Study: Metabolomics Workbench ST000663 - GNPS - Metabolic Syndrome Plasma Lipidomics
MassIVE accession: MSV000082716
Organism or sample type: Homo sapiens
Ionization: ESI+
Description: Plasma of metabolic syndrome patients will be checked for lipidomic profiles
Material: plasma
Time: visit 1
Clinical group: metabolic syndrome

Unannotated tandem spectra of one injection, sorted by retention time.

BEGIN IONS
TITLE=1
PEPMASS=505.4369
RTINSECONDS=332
59.0630 100
83.0843 3
165.0900 19
167.0712 22
201.1365 8
203.1113 11
209.0811 19
372.2388 14
425.3658 6
427.3618 59
445.3683 51
445.3914 4
457.3664 42
457.4062 16
487.3725 19
END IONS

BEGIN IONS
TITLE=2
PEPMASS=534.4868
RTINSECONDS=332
88.1128 100
163.0735 33
163.0790 15
419.2409 12
475.3021 25
534.4886 81
END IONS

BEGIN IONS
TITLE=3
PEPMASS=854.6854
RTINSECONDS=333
113.1334 2
149.0237 16
167.0331 5
184.0746 3
261.1515 4
279.1585 9
391.2844 100
408.3129 4
429.3703 30
447.3828 3
854.6838 7
END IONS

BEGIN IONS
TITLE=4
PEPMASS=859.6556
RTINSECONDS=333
184.0736 4
413.2648 100
469.3630 19
799.4954 3
859.6514 54
END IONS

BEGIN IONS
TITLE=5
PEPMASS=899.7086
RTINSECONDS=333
187.0360 5
453.3324 81
453.3934 100
469.3542 5
711.5125 2
711.5378 6
780.5311 2
839.4932 12
839.5150 3
882.6396 4
882.6662 2
899.7062 35
END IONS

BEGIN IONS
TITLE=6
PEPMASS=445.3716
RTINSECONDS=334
123.1213 2
139.0744 11
149.1315 2
153.0905 2
163.1481 4
165.0892 4
179.0696 9
185.1177 16
186.1261 3
204.1341 3
217.1196 2
307.3026 12
400.3567 28
403.3553 6
417.3696 6
427.3689 4
428.3289 9
428.3525 75
445.3746 100
END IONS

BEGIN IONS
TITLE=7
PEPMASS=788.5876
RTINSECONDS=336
184.0736 19
730.5366 100
788.5818 49
END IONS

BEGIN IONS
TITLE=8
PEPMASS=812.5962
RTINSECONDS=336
184.0734 23
339.2837 5
502.3335 3
625.5244 6
626.5104 4
626.5281 5
627.5287 46
671.5566 2
752.5024 3
752.5189 4
753.4473 3
754.5413 100
794.6093 5
812.6003 47
END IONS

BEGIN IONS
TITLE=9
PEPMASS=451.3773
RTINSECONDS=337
59.0618 16
59.0696 4
60.0652 4
69.0692 2
71.0856 28
85.1051 10
151.0948 15
153.0889 7
177.0931 28
179.1065 7
179.1160 4
191.1050 4
215.1371 12
219.1317 16
265.1763 26
293.2074 18
307.2258 23
317.2483 19
321.2477 19
335.2490 10
373.3101 26
391.3344 53
392.3498 26
392.3637 57
409.3252 30
409.3524 27
434.3732 17
451.3828 100
END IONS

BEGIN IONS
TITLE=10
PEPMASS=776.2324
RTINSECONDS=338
149.0419 4
184.0717 21
219.1739 2
223.0613 10
266.9960 10
281.0540 14
297.0822 6
299.0598 1
341.0198 12
355.0716 39
359.0283 7
371.1028 43
389.1068 2
429.0929 25
445.1272 20
503.1106 10
519.1251 3
717.4633 4
730.5029 6
730.5376 9
730.5646 1
741.1931 22
754.5253 3
776.2292 100
END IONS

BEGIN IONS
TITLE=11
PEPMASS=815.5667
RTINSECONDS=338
184.0738 6
185.0768 1
219.1729 12
233.1893 6
362.1693 1
517.3007 2
599.4926 2
626.5170 3
632.4828 2
728.5633 1
753.5226 11
756.5173 2
756.5673 4
757.5539 31
771.5208 2
780.4807 2
780.5336 2
797.5765 3
798.5207 2
798.5453 1
802.5345 5
804.5408 3
812.9262 2
815.5653 100
END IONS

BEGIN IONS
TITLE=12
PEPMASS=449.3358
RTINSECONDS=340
59.0628 100
59.0902 4
151.0310 3
431.3797 6
449.3341 58
END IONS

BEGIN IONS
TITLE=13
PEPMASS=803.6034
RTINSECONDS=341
203.1426 2
219.1743 100
220.1776 79
221.1806 19
730.4661 4
786.5300 29
END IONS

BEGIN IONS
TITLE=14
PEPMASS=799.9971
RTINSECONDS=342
149.0218 9
184.0736 100
185.0732 14
219.1719 12
227.1315 4
391.2872 40
392.2828 21
392.2988 5
408.3123 3
575.4931 14
613.5311 10
614.5246 48
769.5007 15
780.5234 22
780.5681 52
781.5490 4
END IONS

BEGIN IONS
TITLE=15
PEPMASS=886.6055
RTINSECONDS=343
60.0501 2
102.1283 10
103.0883 12
103.1043 2
184.0704 7
219.1741 4
824.4703 17
826.5522 6
827.5791 12
854.5862 9
869.5181 6
886.6025 100
END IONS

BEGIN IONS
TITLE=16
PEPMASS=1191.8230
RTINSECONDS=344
219.1740 25
784.5237 9
799.5265 2
801.5507 100
1191.8248 13
END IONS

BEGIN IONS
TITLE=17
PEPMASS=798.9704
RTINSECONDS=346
113.1285 3
149.0226 25
167.0333 12
184.0721 100
186.0763 9
261.1510 4
279.1578 10
327.2769 4
327.2933 9
391.2873 100
483.3743 7
507.3653 21
613.5195 34
615.4763 6
615.5007 7
739.5027 13
740.5893 13
745.5791 6
745.6091 8
763.6002 15
768.5273 15
780.5354 7
780.5708 7
781.5421 18
END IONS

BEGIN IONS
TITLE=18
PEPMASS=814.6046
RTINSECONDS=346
184.0725 14
756.5522 100
780.5490 4
781.5590 3
814.5992 21
END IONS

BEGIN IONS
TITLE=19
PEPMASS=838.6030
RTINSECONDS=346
184.0727 13
780.5509 100
838.6039 16
END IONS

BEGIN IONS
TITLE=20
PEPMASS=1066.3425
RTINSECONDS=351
184.0720 22
542.4854 5
666.4821 13
667.4872 4
703.5745 100
704.5778 46
715.0588 4
725.5562 68
726.5602 28
806.5854 3
1066.3489 91
END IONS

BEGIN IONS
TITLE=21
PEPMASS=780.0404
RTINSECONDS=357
124.9992 3
146.9816 5
184.0721 100
185.0791 14
186.0764 7
429.0878 2
595.4605 6
596.4650 26
606.5634 3
706.5309 6
719.4421 8
720.4641 28
729.6012 3
751.6092 3
756.5616 17
757.5527 35
758.5307 4
758.5578 15
758.5764 6
759.5646 17
761.5880 8
768.5444 5
777.0404 3
END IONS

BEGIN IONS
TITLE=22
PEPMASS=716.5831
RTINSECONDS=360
184.0731 100
252.2670 3
264.2679 16
282.2784 2
506.4969 5
518.4919 20
520.5004 2
536.5039 20
554.5167 4
575.4931 13
601.5305 2
698.5558 53
END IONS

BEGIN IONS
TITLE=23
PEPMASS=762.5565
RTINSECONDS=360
184.0750 10
478.3326 1
500.3224 1
502.3249 3
508.3745 1
528.4977 1
546.5181 1
573.4863 1
577.4752 1
577.5191 11
579.4939 2
621.4843 21
622.2692 1
703.4689 6
704.5542 1
708.4747 1
744.5783 4
745.5375 1
762.5457 100
END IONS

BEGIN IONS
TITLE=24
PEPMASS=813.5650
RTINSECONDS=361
341.3041 6
342.3080 6
627.5331 13
628.5375 100
END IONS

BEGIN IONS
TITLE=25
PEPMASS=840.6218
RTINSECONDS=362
184.0726 19
627.5361 2
653.5441 4
654.5541 5
655.5564 24
782.5682 100
END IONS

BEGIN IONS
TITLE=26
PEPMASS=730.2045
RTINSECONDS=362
125.0002 3
184.0737 100
711.5762 4
END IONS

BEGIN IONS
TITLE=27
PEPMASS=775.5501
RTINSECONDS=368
86.1001 1
184.0703 8
186.0759 4
385.2173 3
444.2273 2
478.3207 9
522.5190 4
550.3255 5
646.9310 1
685.4598 4
717.5865 7
775.5543 100
END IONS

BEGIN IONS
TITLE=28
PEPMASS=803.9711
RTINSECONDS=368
184.0738 58
185.0769 5
413.2656 4
782.5680 96
783.5677 100
784.5678 6
END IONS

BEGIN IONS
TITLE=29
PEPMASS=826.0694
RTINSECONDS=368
184.0744 22
367.1995 11
478.3311 74
479.3306 27
514.8019 6
533.7980 6
550.2604 6
550.3250 100
551.3207 15
551.3464 9
569.2950 6
623.4910 16
623.5125 15
624.4872 9
624.5115 11
642.5608 5
661.4257 5
697.4144 24
697.9207 37
712.2681 8
766.5190 8
767.5622 20
767.5922 6
772.5069 9
785.4545 16
806.5583 16
809.5836 6
823.3980 6
END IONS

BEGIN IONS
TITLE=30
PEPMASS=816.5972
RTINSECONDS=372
184.0740 49
630.5487 3
631.5550 11
758.5685 100
782.5669 62
783.5688 37
816.5906 70
END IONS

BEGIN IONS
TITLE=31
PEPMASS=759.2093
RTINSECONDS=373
86.0975 4
124.9996 9
184.0727 100
185.0744 5
496.3376 3
756.1315 5
END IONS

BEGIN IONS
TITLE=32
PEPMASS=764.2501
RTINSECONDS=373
77.0387 2
86.0960 3
166.0664 4
184.0717 63
185.0722 13
186.0731 9
496.3274 6
575.5134 4
579.5265 12
623.5034 100
752.5487 2
758.5687 16
758.5999 10
759.5806 19
END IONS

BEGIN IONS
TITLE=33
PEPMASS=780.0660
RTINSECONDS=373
125.0004 3
184.0728 77
185.0756 8
758.5684 89
759.5729 100
760.5735 31
END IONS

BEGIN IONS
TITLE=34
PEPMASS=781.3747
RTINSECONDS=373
184.0727 65
185.0762 13
186.0765 5
597.4809 3
722.4767 3
757.1424 2
758.5630 22
759.5711 68
760.5746 100
761.5766 50
762.5753 18
END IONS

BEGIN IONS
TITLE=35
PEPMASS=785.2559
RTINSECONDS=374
86.0971 2
124.9990 4
184.0727 100
185.0757 26
186.0770 11
END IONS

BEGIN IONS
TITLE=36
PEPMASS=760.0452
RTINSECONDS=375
86.0973 4
124.9998 8
184.0727 100
185.0753 31
757.1311 6
END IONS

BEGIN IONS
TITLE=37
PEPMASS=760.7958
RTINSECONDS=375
86.0974 3
124.9999 7
184.0728 100
185.0755 57
186.0772 30
497.3394 2
758.1295 13
END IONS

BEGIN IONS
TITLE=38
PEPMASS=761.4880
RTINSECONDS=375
124.9995 3
184.0726 100
185.0754 33
186.0766 25
187.0816 2
END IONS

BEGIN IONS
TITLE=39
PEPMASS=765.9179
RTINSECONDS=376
579.5333 4
580.5353 38
623.5004 7
624.5049 100
END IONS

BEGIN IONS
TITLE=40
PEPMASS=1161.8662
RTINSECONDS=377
184.0722 14
758.5673 94
759.5721 25
760.5620 3
780.5480 4
781.5395 3
782.5685 100
783.5684 54
784.5732 2
784.6033 2
805.5553 4
806.5623 7
807.5676 5
808.5811 15
END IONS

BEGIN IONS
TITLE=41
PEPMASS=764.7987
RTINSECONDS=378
579.5333 64
623.5021 100
END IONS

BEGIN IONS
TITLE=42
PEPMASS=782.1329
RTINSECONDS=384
125.0006 3
184.0723 100
185.0748 6
598.4935 4
599.4927 3
722.4897 3
758.5712 10
759.5688 17
760.5813 19
761.5817 9
END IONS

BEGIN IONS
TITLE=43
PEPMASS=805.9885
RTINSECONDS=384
184.0725 62
185.0771 5
784.5812 100
785.5861 97
786.5860 3
END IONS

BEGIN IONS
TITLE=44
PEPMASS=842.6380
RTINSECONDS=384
184.0719 19
657.5698 7
784.5825 100
842.6270 44
END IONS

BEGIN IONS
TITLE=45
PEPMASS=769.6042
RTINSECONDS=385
184.0735 4
579.5322 13
580.5377 100
628.5273 3
752.5483 7
END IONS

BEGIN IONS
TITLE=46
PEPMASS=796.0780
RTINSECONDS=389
124.9983 2
184.0733 59
185.0766 7
186.0777 4
579.5336 100
601.5151 2
606.5576 5
623.5078 3
747.4882 4
766.5768 26
778.5585 11
784.5814 26
785.5862 13
787.5906 2
790.5692 4
END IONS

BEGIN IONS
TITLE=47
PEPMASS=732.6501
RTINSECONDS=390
86.0972 2
124.9995 4
184.0730 100
185.0759 27
714.5974 7
730.2596 3
END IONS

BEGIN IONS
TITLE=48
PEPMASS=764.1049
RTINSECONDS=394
124.9977 3
184.0721 88
185.0762 12
186.0791 9
481.3421 2
579.5232 8
579.5477 3
622.5164 3
694.5196 2
705.4764 3
732.6115 14
734.5710 11
735.5803 15
736.5674 9
736.5998 4
737.5693 8
742.5138 2
742.5767 100
742.6266 4
743.5754 41
744.5903 14
745.5781 2
754.5900 4
END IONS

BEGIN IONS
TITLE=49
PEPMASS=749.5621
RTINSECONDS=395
266.2841 4
267.2875 2
279.2684 4
280.2711 3
364.2610 43
365.2645 32
385.2743 77
386.2778 100
508.2830 4
509.2856 7
607.5073 4
608.5114 42
731.5198 6
747.1245 3
END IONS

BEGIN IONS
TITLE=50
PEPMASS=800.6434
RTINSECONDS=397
124.9992 4
184.0729 100
185.0752 15
186.0779 8
742.5726 51
760.5849 22
761.5875 15
768.5933 8
772.5879 34
773.5851 26
784.5966 4
790.5302 2
790.5539 2
790.5880 2
END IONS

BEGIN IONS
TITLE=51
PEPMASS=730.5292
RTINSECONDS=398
184.0734 28
306.2763 3
361.2740 3
589.5154 100
730.5280 31
END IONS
